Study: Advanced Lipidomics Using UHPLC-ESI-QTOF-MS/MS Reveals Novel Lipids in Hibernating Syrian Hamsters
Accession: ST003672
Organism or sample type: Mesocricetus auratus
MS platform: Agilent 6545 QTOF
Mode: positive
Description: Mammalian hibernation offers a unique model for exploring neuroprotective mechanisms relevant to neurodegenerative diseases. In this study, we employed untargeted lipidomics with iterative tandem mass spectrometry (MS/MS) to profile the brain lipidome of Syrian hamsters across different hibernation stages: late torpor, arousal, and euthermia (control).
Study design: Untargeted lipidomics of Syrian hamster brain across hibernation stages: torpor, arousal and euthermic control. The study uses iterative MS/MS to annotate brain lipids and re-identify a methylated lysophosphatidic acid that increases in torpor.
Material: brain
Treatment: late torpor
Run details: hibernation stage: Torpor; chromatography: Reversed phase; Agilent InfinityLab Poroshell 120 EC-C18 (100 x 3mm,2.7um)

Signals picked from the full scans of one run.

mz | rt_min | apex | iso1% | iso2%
376.342 | 4.33 | 1.2e4 | - | -
739.606 | 4.33 | 1.1e4 | 49 | 13
341.305 | 4.33 | 9.6e3 | 25 | -
397.271 | 4.33 | 8.3e3 | 23 | 12
805.539 | 4.33 | 6.1e3 | 48 | 15
371.316 | 4.42 | 2.6e4 | 23 | 4
642.211 | 4.68 | 9.0e4 | 52 | 38
683.237 | 4.68 | 3.6e4 | 59 | 42
686.236 | 4.68 | 6.4e3 | 38 | -
368.425 | 4.78 | 2.4e4 | 30 | -
776.234 | 4.83 | 3.3e5 | 70 | 55
817.260 | 4.83 | 3.3e5 | 72 | 55
338.342 | 4.98 | 2.7e4 | 25 | 3
716.229 | 5.35 | 7.0e4 | 70 | 51
757.256 | 5.35 | 5.3e4 | 62 | 48
891.279 | 5.46 | 3.0e5 | 80 | 66
850.252 | 5.46 | 2.5e5 | 78 | 62
657.235 | 5.53 | 1.2e4 | 30 | 9
686.182 | 5.56 | 6.7e3 | 57 | 50
429.373 | 5.80 | 2.0e4 | 39 | -
599.503 | 6.03 | 2.3e4 | 42 | 9
881.514 | 6.03 | 9.7e3 | 50 | 16
859.532 | 6.03 | 8.5e3 | 44 | 16
625.519 | 6.15 | 1.7e4 | 47 | 12
885.547 | 6.15 | 8.2e3 | 43 | 16
907.530 | 6.15 | 7.2e3 | 51 | 16
878.569 | 6.16 | 1.7e4 | 56 | 17
790.248 | 6.21 | 5.5e4 | 69 | 56
831.275 | 6.21 | 5.4e4 | 75 | 60
589.461 | 6.23 | 1.1e5 | 32 | 8
599.503 | 6.23 | 7.9e3 | 42 | 14
808.512 | 6.23 | 7.5e3 | 51 | -
553.389 | 6.23 | 6.2e3 | 32 | 12
531.408 | 6.25 | 2.3e4 | 35 | 9
965.297 | 6.30 | 2.0e5 | 94 | 80
924.271 | 6.30 | 1.6e5 | 87 | 75
804.553 | 6.30 | 6.9e3 | 53 | 16
836.523 | 6.31 | 2.3e4 | 50 | 14
834.527 | 6.35 | 1.0e4 | 52 | -
854.569 | 6.38 | 2.7e4 | 50 | 15
780.553 | 6.53 | 8.6e3 | 42 | 11
812.523 | 6.55 | 1.2e4 | 58 | 15
830.569 | 6.61 | 1.7e4 | 53 | 17
728.603 | 6.63 | 1.9e4 | 40 | 12
750.585 | 6.63 | 7.6e3 | 51 | 17
738.506 | 6.70 | 7.7e3 | 53 | -
788.522 | 6.80 | 8.0e3 | 48 | 16
806.569 | 6.86 | 9.8e3 | 52 | 20
577.519 | 6.98 | 6.2e3 | 44 | 10
111.092 | 7.11 | 1.5e4 | - | -
640.587 | 7.21 | 1.5e4 | 42 | 10
725.557 | 7.23 | 1.1e4 | 43 | -
395.305 | 7.23 | 9.7e3 | 25 | -
409.320 | 7.23 | 9.7e3 | 23 | 9
443.305 | 7.23 | 9.5e3 | 27 | -
429.289 | 7.23 | 9.0e3 | 26 | -
423.336 | 7.23 | 7.9e3 | 28 | 8
457.320 | 7.25 | 6.2e3 | - | -
945.617 | 7.25 | 6.0e3 | 56 | 16
904.590 | 7.25 | 5.9e3 | 49 | 17
703.576 | 7.26 | 3.3e5 | 38 | 7
627.535 | 7.26 | 7.3e4 | 43 | 10
577.519 | 7.26 | 3.7e4 | 39 | 9
887.564 | 7.26 | 2.3e4 | 53 | 16
909.546 | 7.26 | 2.3e4 | 51 | 16
756.553 | 7.26 | 1.2e4 | 45 | 14
369.351 | 7.26 | 1.2e4 | 26 | 5
931.528 | 7.26 | 1.1e4 | 51 | 14
656.539 | 7.26 | 6.7e3 | 45 | -
771.514 | 7.28 | 8.2e3 | 46 | 12
832.585 | 7.28 | 8.2e3 | - | -
598.486 | 7.28 | 6.3e3 | 44 | -
706.539 | 7.31 | 2.7e5 | 35 | 7
764.591 | 7.33 | 4.1e4 | 39 | 11
782.568 | 7.33 | 6.1e3 | 48 | -
836.545 | 7.35 | 2.2e5 | 48 | 12
894.597 | 7.35 | 9.3e3 | 54 | 19
858.526 | 7.36 | 4.9e4 | 47 | 14
880.507 | 7.36 | 2.2e4 | 47 | -
902.489 | 7.38 | 1.2e4 | 48 | 17
905.293 | 7.40 | 3.3e4 | 84 | 68
864.266 | 7.40 | 3.0e4 | 85 | 70
536.503 | 7.41 | 8.4e3 | 37 | -
758.625 | 7.41 | 7.8e3 | 44 | 14
1039.316 | 7.43 | 1.1e5 | 99 | 91
998.289 | 7.43 | 7.8e4 | 92 | 86
594.557 | 7.43 | 5.2e4 | 38 | 8
864.624 | 7.45 | 5.3e5 | 47 | 11
784.509 | 7.45 | 7.1e3 | 44 | -
806.572 | 7.46 | 1.2e6 | 49 | 12
828.552 | 7.46 | 6.6e4 | 50 | 12
762.528 | 7.46 | 2.5e4 | 44 | -
729.591 | 7.55 | 8.1e4 | 42 | 9
751.572 | 7.55 | 7.3e3 | 48 | 15
627.534 | 7.55 | 6.0e3 | 56 | 14
732.556 | 7.56 | 1.0e6 | 44 | 8
790.609 | 7.56 | 3.6e5 | 40 | 9
754.536 | 7.58 | 4.6e4 | 42 | 10
810.525 | 7.63 | 1.1e4 | 45 | -
832.586 | 7.65 | 2.9e5 | 47 | 11
840.554 | 7.65 | 2.3e4 | 49 | 14
764.524 | 7.66 | 3.9e5 | 42 | 9
890.639 | 7.66 | 1.2e5 | 53 | 13
786.505 | 7.66 | 6.7e4 | 40 | -
788.544 | 7.66 | 4.3e4 | 42 | -
854.567 | 7.66 | 2.1e4 | 53 | 16
808.486 | 7.66 | 2.0e4 | 47 | -
822.575 | 7.68 | 4.1e4 | 50 | 12
748.569 | 7.75 | 1.0e4 | 44 | 13
782.572 | 7.78 | 2.0e6 | 46 | 11
840.625 | 7.78 | 6.7e5 | 52 | 11
804.552 | 7.78 | 1.3e5 | 43 | -
690.507 | 7.78 | 6.5e3 | 45 | 10
820.525 | 7.78 | 6.3e3 | 48 | -
790.539 | 7.86 | 1.6e5 | 43 | 10
812.532 | 7.86 | 2.7e4 | 47 | 13
834.507 | 7.86 | 9.2e3 | 56 | -
705.590 | 7.86 | 6.8e3 | 46 | 10
848.591 | 7.88 | 1.2e4 | 51 | 16
808.587 | 7.99 | 3.5e5 | 44 | 10
816.624 | 7.99 | 2.5e5 | 43 | 10
866.639 | 7.99 | 1.0e5 | 47 | 13
780.552 | 7.99 | 4.7e4 | 43 | -
830.567 | 7.99 | 2.0e4 | 50 | -
758.572 | 8.01 | 7.6e5 | 49 | 10
740.524 | 8.01 | 2.5e5 | 40 | 8
762.506 | 8.01 | 3.7e4 | 42 | -
747.565 | 8.01 | 2.0e4 | 48 | -
716.523 | 8.01 | 1.9e4 | 41 | 10
798.575 | 8.01 | 1.8e4 | 45 | 13
784.487 | 8.01 | 1.3e4 | 49 | -
717.590 | 8.06 | 6.4e3 | 47 | 15
720.554 | 8.18 | 2.6e4 | 46 | 12
881.564 | 8.18 | 8.4e3 | 61 | 18
766.539 | 8.23 | 2.2e5 | 42 | 9
784.585 | 8.23 | 6.6e4 | 44 | 11
788.525 | 8.23 | 3.1e4 | 47 | -
810.504 | 8.23 | 1.6e4 | 41 | -
824.591 | 8.23 | 1.3e4 | 45 | 15
842.638 | 8.23 | 1.1e4 | 53 | 15
820.585 | 8.34 | 6.1e3 | 56 | 19
746.570 | 8.44 | 6.5e4 | 41 | -
742.538 | 8.48 | 1.8e4 | 44 | 11
804.622 | 8.53 | 9.4e3 | 48 | -
748.529 | 8.54 | 2.8e5 | 39 | 9
770.510 | 8.54 | 4.5e4 | 43 | 12
806.580 | 8.54 | 2.7e4 | 48 | -
792.492 | 8.54 | 1.8e4 | 47 | 13
842.638 | 8.54 | 1.6e4 | 50 | 13
866.638 | 8.54 | 7.4e3 | 51 | 20
395.305 | 8.54 | 6.3e3 | 19 | 7
784.586 | 8.56 | 6.5e4 | 47 | 11
808.585 | 8.56 | 3.6e4 | 43 | -
778.538 | 8.59 | 6.0e3 | 51 | -
772.585 | 8.71 | 7.4e3 | 50 | -
818.507 | 8.74 | 1.3e4 | 50 | 16
796.584 | 8.74 | 1.1e4 | 51 | 12
718.574 | 8.74 | 8.2e3 | 45 | 12
774.544 | 8.76 | 1.8e5 | 45 | 10
796.525 | 8.76 | 2.8e4 | 47 | 14
832.596 | 8.78 | 1.4e4 | 53 | 47
766.580 | 8.79 | 5.8e4 | 45 | -
802.651 | 8.79 | 2.4e4 | 46 | 13
726.588 | 8.79 | 1.6e4 | 46 | 13
810.600 | 8.79 | 7.8e3 | 47 | -
744.598 | 8.81 | 2.2e4 | 47 | 13
766.538 | 8.84 | 1.2e4 | 45 | 15
750.543 | 8.88 | 1.8e4 | 48 | 12
668.619 | 8.93 | 1.6e4 | 47 | 11
792.590 | 8.93 | 6.2e3 | 51 | 17
596.573 | 8.96 | 1.3e5 | 36 | 7
538.519 | 8.96 | 1.7e4 | 38 | 8
560.501 | 8.96 | 1.6e4 | 36 | 7
520.509 | 8.96 | 1.1e4 | 40 | 8
724.528 | 8.98 | 1.5e5 | 40 | 9
1113.334 | 8.98 | 6.6e4 | 107 | 104
1072.307 | 8.98 | 4.3e4 | 103 | 102
746.509 | 8.98 | 2.4e4 | 45 | -
768.491 | 8.98 | 1.1e4 | 45 | 12
979.312 | 9.01 | 2.6e4 | 86 | 80
938.285 | 9.01 | 2.0e4 | 92 | 80
700.527 | 9.01 | 1.0e4 | 44 | 17
782.580 | 9.03 | 1.0e4 | 46 | -
768.589 | 9.04 | 1.2e4 | 54 | 16
776.559 | 9.08 | 8.1e3 | 53 | 21
731.609 | 9.09 | 1.5e6 | 43 | 9
753.589 | 9.09 | 1.8e5 | 41 | 9
789.659 | 9.09 | 1.2e4 | 47 | 15
769.561 | 9.09 | 7.8e3 | 49 | 18
842.638 | 9.09 | 7.6e3 | 49 | 15
792.555 | 9.09 | 6.8e3 | - | -
784.585 | 9.11 | 1.8e4 | 44 | 12
1465.166 | 9.14 | 7.1e3 | 93 | 43
838.555 | 9.16 | 1.7e4 | 46 | -
734.572 | 9.18 | 5.4e6 | 43 | 10
792.625 | 9.18 | 1.8e6 | 43 | 11
756.553 | 9.18 | 3.7e5 | 39 | 8
1468.131 | 9.18 | 4.0e4 | 87 | 36
1490.112 | 9.18 | 7.6e3 | 82 | 41
1484.104 | 9.19 | 1.2e4 | 96 | 44
757.054 | 9.19 | 1.1e4 | - | -
864.550 | 9.19 | 7.3e3 | 45 | 14
772.526 | 9.21 | 7.5e4 | 42 | 13
841.529 | 9.21 | 6.5e3 | 55 | 16
750.545 | 9.23 | 3.2e5 | 43 | 9
810.601 | 9.23 | 1.1e5 | 44 | 11
794.507 | 9.23 | 1.5e4 | 49 | -
832.582 | 9.23 | 7.6e3 | 53 | -
868.654 | 9.24 | 3.7e4 | 47 | 13
808.596 | 9.24 | 2.6e4 | 47 | -
840.573 | 9.26 | 1.1e4 | - | -
786.657 | 9.33 | 5.7e4 | 44 | 12
751.587 | 9.33 | 3.6e4 | 24 | -
892.655 | 9.34 | 1.6e5 | 49 | 13
834.603 | 9.36 | 6.5e5 | 52 | 12
728.604 | 9.36 | 4.5e4 | 42 | 10
856.583 | 9.36 | 3.6e4 | 50 | 16
710.593 | 9.36 | 6.5e3 | 46 | 14
622.589 | 9.38 | 1.6e5 | 41 | 8
586.517 | 9.38 | 2.0e4 | 41 | 8
1494.146 | 9.38 | 9.1e3 | 92 | 43
1510.155 | 9.39 | 7.6e3 | 91 | 46
564.535 | 9.41 | 5.3e4 | 41 | 9
546.524 | 9.41 | 3.0e4 | 35 | 8
1594.177 | 9.41 | 1.4e4 | 102 | 51
864.570 | 9.46 | 3.1e4 | 46 | 12
1162.356 | 9.46 | 1.0e4 | 152 | -
760.590 | 9.48 | 9.8e6 | 59 | 15
1520.166 | 9.48 | 4.1e5 | 95 | 41
1542.145 | 9.48 | 5.4e4 | 101 | 39
783.070 | 9.48 | 3.8e4 | - | -
818.641 | 9.49 | 2.3e6 | 46 | 11
782.569 | 9.49 | 6.7e5 | 43 | 8
540.303 | 9.49 | 6.4e3 | 29 | -
798.541 | 9.51 | 3.4e4 | 45 | -
768.554 | 9.54 | 2.3e4 | 47 | 15
860.616 | 9.54 | 1.4e4 | 56 | 18
867.545 | 9.54 | 8.4e3 | 45 | 17
890.565 | 9.54 | 8.0e3 | 48 | -
790.559 | 9.56 | 2.4e4 | 46 | -
726.543 | 9.59 | 9.5e3 | 49 | -
663.454 | 9.61 | 1.2e5 | 40 | 9
721.508 | 9.63 | 3.6e5 | 44 | 9
1552.130 | 9.63 | 7.4e3 | 97 | 53
792.556 | 9.69 | 5.4e5 | 43 | 11
814.537 | 9.69 | 9.8e4 | 43 | -
850.607 | 9.69 | 5.4e4 | 50 | 14
836.518 | 9.69 | 2.4e4 | 48 | -
816.555 | 9.69 | 1.2e4 | - | -
768.594 | 9.69 | 6.0e3 | 44 | -
808.583 | 9.73 | 6.7e4 | 43 | -
786.603 | 9.74 | 8.3e5 | 47 | 10
844.656 | 9.74 | 3.7e5 | 46 | 10
795.568 | 9.74 | 1.2e4 | - | -
826.676 | 9.74 | 7.6e3 | 52 | 17
776.593 | 9.79 | 8.5e3 | 45 | 13
718.538 | 9.81 | 6.3e4 | 43 | 9
740.520 | 9.81 | 1.1e4 | 46 | 13
868.655 | 9.84 | 2.4e5 | 49 | 12
810.603 | 9.86 | 8.1e5 | 49 | 11
832.583 | 9.86 | 4.2e4 | 49 | -
818.570 | 9.86 | 7.8e3 | 50 | 21
750.543 | 9.94 | 8.0e3 | 45 | -
726.543 | 9.98 | 6.3e3 | 43 | -
748.584 | 10.01 | 8.1e3 | 40 | -
733.622 | 10.03 | 2.4e4 | 46 | 11
537.395 | 10.04 | 1.0e4 | 33 | 8
788.517 | 10.08 | 1.3e4 | 45 | -
744.555 | 10.09 | 1.7e5 | 39 | 9
573.466 | 10.09 | 5.6e4 | 36 | 9
766.535 | 10.09 | 2.7e4 | 42 | -
836.616 | 10.09 | 2.1e4 | 50 | 15
532.439 | 10.13 | 1.9e4 | 34 | 9
515.413 | 10.13 | 1.2e4 | - | -
802.607 | 10.14 | 2.0e4 | 48 | 14
894.669 | 10.14 | 9.6e3 | 54 | 17
610.588 | 10.18 | 1.2e4 | 41 | 10
768.556 | 10.19 | 4.8e5 | 43 | 9
786.602 | 10.19 | 1.8e5 | - | -
844.654 | 10.19 | 8.9e4 | 43 | 12
826.607 | 10.19 | 8.8e4 | 44 | 11
790.537 | 10.19 | 8.7e4 | 41 | -
812.518 | 10.19 | 2.6e4 | 41 | 11
808.582 | 10.19 | 1.5e4 | 47 | -
395.305 | 10.19 | 9.1e3 | 26 | 8
443.305 | 10.19 | 9.0e3 | 27 | 7
409.321 | 10.19 | 8.2e3 | - | -
429.289 | 10.19 | 8.0e3 | 26 | 7
423.336 | 10.19 | 7.2e3 | 26 | 7
788.672 | 10.24 | 4.4e4 | 45 | 13
810.681 | 10.24 | 1.8e4 | 51 | 16
776.559 | 10.24 | 6.6e3 | 48 | 14
752.601 | 10.26 | 2.2e4 | 46 | 12
832.660 | 10.26 | 1.2e4 | 47 | -
730.619 | 10.28 | 8.1e3 | 56 | 17
752.559 | 10.29 | 1.2e4 | - | -
794.569 | 10.41 | 9.5e3 | 49 | -
718.574 | 10.43 | 9.0e3 | 48 | 11
225.131 | 10.43 | 6.2e3 | - | -
748.586 | 10.44 | 1.4e4 | 43 | 12
118.086 | 10.63 | 3.0e5 | 5 | -
744.589 | 10.74 | 1.1e4 | 48 | -
774.602 | 10.79 | 5.9e4 | 42 | -
752.559 | 10.81 | 5.2e4 | 43 | 10
774.541 | 10.81 | 9.7e3 | 47 | -
720.590 | 10.83 | 1.3e4 | 49 | 15
776.560 | 10.96 | 1.7e5 | 44 | -
798.541 | 10.96 | 3.1e4 | 49 | -
820.522 | 10.96 | 1.4e4 | 47 | -
815.635 | 10.96 | 8.4e3 | 62 | 17
834.611 | 10.97 | 1.1e4 | 54 | -
812.616 | 11.01 | 1.7e4 | 50 | 13
699.567 | 11.06 | 7.7e3 | 52 | 16
658.539 | 11.06 | 7.5e3 | 42 | 13
1187.353 | 11.07 | 5.3e4 | 114 | -
1146.325 | 11.07 | 3.1e4 | 112 | -
663.495 | 11.07 | 6.1e3 | 48 | 12
770.605 | 11.09 | 1.8e4 | 48 | -
778.575 | 11.11 | 1.5e5 | 44 | 11
800.556 | 11.11 | 2.8e4 | 47 | 19
836.623 | 11.11 | 2.3e4 | 50 | -
822.538 | 11.11 | 1.2e4 | 53 | 17
746.607 | 11.12 | 2.6e5 | 39 | 9
804.658 | 11.12 | 3.0e4 | 44 | 12
768.587 | 11.12 | 8.9e3 | 46 | -
812.697 | 11.12 | 8.7e3 | 51 | 17
702.543 | 11.14 | 8.3e4 | 39 | 8
724.525 | 11.14 | 1.6e4 | 42 | 12
760.591 | 11.14 | 1.1e4 | 48 | -
1053.331 | 11.17 | 3.5e4 | 95 | 86
1012.304 | 11.17 | 2.4e4 | 92 | 88
754.619 | 11.22 | 2.7e4 | 47 | 15
794.612 | 11.24 | 1.4e5 | 41 | 10
794.572 | 11.24 | 2.8e4 | 44 | -
816.553 | 11.24 | 6.3e3 | 51 | -
830.682 | 11.26 | 7.4e4 | 47 | 13
838.632 | 11.27 | 1.6e4 | 51 | 14
395.305 | 11.27 | 1.0e4 | 21 | 10
409.320 | 11.27 | 9.3e3 | 24 | 8
443.305 | 11.27 | 8.5e3 | 28 | 7
896.684 | 11.27 | 7.5e3 | 56 | 17
423.336 | 11.27 | 7.1e3 | 32 | -
429.289 | 11.27 | 7.0e3 | 27 | -
725.583 | 11.27 | 7.0e3 | 49 | 28
820.629 | 11.29 | 2.5e5 | 44 | 10
856.699 | 11.29 | 1.4e5 | 48 | 13
786.613 | 11.29 | 1.3e5 | 43 | -
772.625 | 11.29 | 7.8e4 | 46 | 13
798.645 | 11.29 | 4.0e4 | 47 | 14
772.523 | 11.29 | 3.0e4 | 42 | -
780.635 | 11.29 | 2.7e4 | 52 | 16
696.650 | 11.29 | 1.2e4 | 44 | 11
836.605 | 11.29 | 1.2e4 | 45 | -
684.556 | 11.29 | 6.9e3 | 45 | 17
728.561 | 11.31 | 5.9e5 | 41 | 8
750.541 | 11.31 | 1.1e5 | 41 | -
810.612 | 11.31 | 5.6e4 | 43 | -
752.560 | 11.32 | 3.3e5 | 40 | 9
774.541 | 11.32 | 7.2e4 | 41 | -
1480.107 | 11.32 | 6.1e3 | 80 | 37
624.606 | 11.34 | 3.0e6 | 40 | 8
566.552 | 11.34 | 4.0e5 | 33 | 6
548.541 | 11.34 | 2.3e5 | 35 | 6
796.522 | 11.34 | 1.7e4 | 44 | -
588.534 | 11.36 | 2.4e5 | 33 | 6
1154.076 | 11.36 | 3.0e4 | 79 | 30
604.506 | 11.36 | 1.8e4 | 37 | 14
675.566 | 11.39 | 7.1e3 | 47 | -
759.638 | 11.41 | 1.6e5 | 41 | 10
634.540 | 11.41 | 2.6e4 | 42 | 9
639.496 | 11.41 | 2.1e4 | 45 | 10
781.622 | 11.41 | 2.1e4 | 43 | -
762.603 | 11.44 | 1.1e6 | 44 | 9
785.652 | 11.44 | 2.6e4 | 48 | 13
800.556 | 11.44 | 7.6e3 | 50 | -
866.586 | 11.44 | 6.8e3 | 54 | 26
820.654 | 11.46 | 3.5e5 | 46 | 10
838.632 | 11.46 | 1.0e5 | 47 | 13
784.583 | 11.46 | 7.1e4 | 41 | -
896.685 | 11.46 | 3.1e4 | 51 | 17
667.645 | 11.46 | 8.4e3 | 53 | -
860.614 | 11.46 | 7.8e3 | 49 | -
882.713 | 11.47 | 1.1e4 | 56 | 17
824.661 | 11.49 | 1.9e4 | 54 | 19
806.648 | 11.49 | 1.4e4 | 59 | 20
701.582 | 11.49 | 8.7e3 | 44 | -
862.625 | 11.49 | 6.3e3 | 56 | -
778.617 | 11.51 | 7.5e4 | 45 | 17
814.687 | 11.51 | 4.7e4 | 46 | 14
754.575 | 11.51 | 4.2e4 | 45 | 12
660.556 | 11.51 | 4.1e4 | 43 | 10
756.634 | 11.51 | 3.7e4 | 48 | 12
665.511 | 11.51 | 1.9e4 | 44 | 11
776.557 | 11.51 | 1.2e4 | 44 | -
738.624 | 11.51 | 6.6e3 | 50 | 15
770.570 | 11.51 | 6.4e3 | 48 | -
794.592 | 11.51 | 5.9e3 | 45 | -
840.703 | 11.52 | 2.1e4 | 50 | 14
788.619 | 11.54 | 5.5e6 | 49 | 11
846.672 | 11.54 | 1.8e6 | 49 | 13
